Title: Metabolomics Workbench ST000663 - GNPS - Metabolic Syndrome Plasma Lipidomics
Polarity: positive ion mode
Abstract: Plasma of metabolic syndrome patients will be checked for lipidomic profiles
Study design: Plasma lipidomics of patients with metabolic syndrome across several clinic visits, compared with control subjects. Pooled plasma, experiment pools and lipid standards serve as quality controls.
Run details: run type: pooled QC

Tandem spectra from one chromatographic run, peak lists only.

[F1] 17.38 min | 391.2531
71.087 : 3%
113.133 : 2%
121.028 : 2%
149.023 : 100%
167.033 : 13%
279.159 : 6%

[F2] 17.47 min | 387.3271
88.113 : 8%
196.962 : 8%
304.974 : 9%
327.077 : 69%
327.234 : 8%
328.085 : 6%
351.311 : 5%
369.322 : 7%
370.126 : 12%
387.323 : 100%

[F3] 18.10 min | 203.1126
82.998 : 61%
101.008 : 100%
111.003 : 18%
119.020 : 21%
143.018 : 25%
143.053 : 46%
161.031 : 11%
161.066 : 37%
161.971 : 7%
203.110 : 45%

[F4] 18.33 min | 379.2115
149.023 : 10%
172.943 : 11%
214.953 : 100%
232.963 : 19%
256.963 : 25%
257.000 : 7%
258.959 : 23%
274.973 : 8%
275.008 : 11%
318.998 : 6%

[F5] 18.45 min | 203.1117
82.999 : 58%
101.009 : 100%
111.003 : 7%
119.019 : 24%
142.844 : 7%
143.018 : 18%
143.056 : 77%
161.031 : 10%
161.066 : 39%
203.113 : 12%

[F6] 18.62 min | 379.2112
149.023 : 8%
172.943 : 14%
214.953 : 100%
232.965 : 20%
256.963 : 27%
257.000 : 11%
258.962 : 22%
274.974 : 10%
275.011 : 11%
276.963 : 10%
